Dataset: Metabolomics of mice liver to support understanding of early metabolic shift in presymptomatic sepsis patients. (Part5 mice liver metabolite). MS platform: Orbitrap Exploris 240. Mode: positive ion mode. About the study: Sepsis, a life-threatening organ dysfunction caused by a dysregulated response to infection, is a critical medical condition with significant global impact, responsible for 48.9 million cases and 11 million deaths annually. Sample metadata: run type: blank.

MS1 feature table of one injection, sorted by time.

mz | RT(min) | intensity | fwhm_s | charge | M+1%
97.966 | 0.18 | 8.1e4 | 40 | - | -
111.982 | 0.18 | 2.8e4 | 10 | - | -
142.086 | 0.18 | 2.5e4 | 36 | - | -
79.956 | 0.20 | 3.9e5 | 29 | - | -
81.954 | 0.20 | 1.8e5 | 34 | - | -
98.980 | 0.20 | 8.6e4 | 36 | - | -
115.095 | 0.20 | 2.2e4 | 61 | - | -
200.201 | 0.20 | 2.2e4 | 16 | - | -
319.284 | 0.20 | 1.9e4 | 47 | - | -
189.978 | 0.20 | 1.9e4 | 6 | - | -
96.982 | 0.21 | 1.7e5 | 36 | - | -
101.107 | 0.21 | 3.0e4 | 56 | - | -
102.055 | 0.22 | 4.7e4 | 80 | - | -
401.866 | 0.22 | 2.7e4 | 19 | - | -
172.033 | 0.22 | 2.7e4 | 18 | - | -
386.821 | 0.22 | 1.9e4 | 18 | - | -
403.860 | 0.23 | 9.0e4 | 21 | - | -
266.075 | 0.23 | 1.8e4 | 26 | - | -
417.840 | 0.24 | 1.5e5 | 26 | - | -
157.018 | 0.24 | 8.8e4 | 30 | - | -
415.845 | 0.24 | 5.9e4 | 26 | - | -
446.852 | 0.24 | 4.5e4 | 21 | - | -
476.816 | 0.24 | 2.6e4 | 16 | - | -
402.865 | 0.24 | 2.5e4 | 16 | - | -
175.026 | 0.24 | 2.2e4 | 14 | - | -
98.060 | 0.24 | 2.2e4 | 72 | - | -
419.839 | 0.24 | 1.8e4 | 13 | - | -
173.029 | 0.25 | 2.3e5 | 26 | - | -
282.222 | 0.25 | 1.8e4 | 71 | - | -
171.033 | 0.27 | 2.8e4 | 17 | - | -
384.828 | 0.27 | 2.0e4 | 11 | - | -
418.840 | 0.28 | 3.1e4 | 21 | - | -
160.013 | 0.29 | 5.5e4 | 33 | - | -
450.846 | 0.29 | 3.2e4 | 28 | - | -
258.901 | 0.30 | 8.7e4 | 40 | - | -
158.017 | 0.30 | 7.8e4 | 29 | - | -
174.029 | 0.30 | 2.0e4 | 13 | - | -
256.906 | 0.30 | 1.9e4 | 32 | - | -
416.844 | 0.31 | 2.6e4 | 27 | - | -
433.818 | 0.33 | 8.5e4 | 36 | - | -
271.909 | 0.33 | 3.4e4 | 32 | - | -
160.017 | 0.33 | 2.7e4 | 32 | - | -
99.055 | 0.33 | 2.0e4 | 73 | - | -
402.799 | 0.34 | 2.7e4 | 46 | - | -
172.141 | 0.34 | 2.4e4 | 79 | - | -
677.335 | 0.36 | 5.9e4 | 41 | 1 | 31
161.010 | 0.36 | 5.6e4 | 33 | - | -
660.308 | 0.36 | 3.6e4 | 36 | - | -
401.801 | 0.36 | 3.5e4 | 49 | - | -
399.804 | 0.36 | 3.4e4 | 50 | - | -
416.816 | 0.36 | 3.0e4 | 48 | - | -
435.814 | 0.36 | 2.6e4 | 26 | - | -
158.081 | 0.36 | 2.1e4 | 54 | - | -
200.184 | 0.36 | 2.0e4 | 73 | - | -
166.050 | 0.36 | 1.9e4 | 68 | - | -
431.819 | 0.37 | 4.2e5 | 38 | 1 | 20
430.823 | 0.37 | 7.0e4 | 40 | - | -
448.846 | 0.37 | 2.7e4 | 32 | - | -
320.201 | 0.37 | 2.0e4 | 12 | - | -
267.896 | 0.39 | 2.7e4 | 50 | - | -
213.185 | 0.39 | 2.3e4 | 49 | - | -
158.154 | 0.39 | 2.0e4 | 57 | - | -
429.824 | 0.40 | 1.2e5 | 37 | - | -
257.917 | 0.40 | 3.6e4 | 41 | - | -
420.810 | 0.40 | 2.8e4 | 50 | - | -
281.247 | 0.40 | 2.3e4 | 75 | - | -
184.075 | 0.41 | 2.0e4 | 16 | - | -
136.062 | 0.45 | 3.6e4 | 79 | - | -
271.227 | 0.47 | 2.6e4 | 79 | - | -
99.044 | 0.48 | 2.8e4 | 48 | - | -
400.800 | 0.52 | 1.8e5 | 50 | - | -
480.836 | 0.57 | 1.0e5 | 47 | - | -
398.805 | 0.57 | 4.6e4 | 49 | - | -
462.825 | 0.58 | 2.9e5 | 45 | 1 | 17
418.811 | 0.58 | 1.0e5 | 49 | 1 | 19
479.853 | 0.58 | 3.0e4 | 44 | - | -
505.830 | 0.59 | 4.6e4 | 47 | - | -
461.830 | 0.59 | 4.4e4 | 45 | - | -
295.891 | 0.60 | 4.8e4 | 54 | - | -
204.089 | 0.60 | 2.3e4 | 74 | - | -
314.314 | 0.62 | 4.1e4 | 67 | - | -
170.997 | 0.62 | 2.2e4 | 43 | - | -
172.992 | 0.64 | 1.8e5 | 49 | - | -
422.804 | 0.64 | 3.7e4 | 55 | - | -
125.071 | 0.64 | 1.9e4 | 72 | - | -
173.992 | 0.64 | 1.8e4 | 15 | - | -
460.830 | 0.65 | 7.4e4 | 45 | - | -
97.040 | 0.65 | 2.5e4 | 77 | - | -
253.216 | 0.65 | 2.3e4 | 73 | - | -
484.828 | 0.66 | 1.1e5 | 46 | - | -
154.982 | 0.68 | 4.5e4 | 47 | - | -
118.966 | 0.69 | 1.6e5 | 53 | - | -
363.790 | 0.69 | 5.5e4 | 54 | - | -
464.825 | 0.69 | 4.8e4 | 47 | - | -
260.878 | 0.69 | 1.9e4 | 43 | - | -
482.835 | 0.70 | 6.4e4 | 49 | - | -
445.798 | 0.71 | 3.3e4 | 40 | - | -
465.806 | 0.72 | 2.4e4 | 41 | - | -
265.253 | 0.72 | 2.3e4 | 29 | - | -
100.039 | 0.72 | 1.9e4 | 69 | - | -
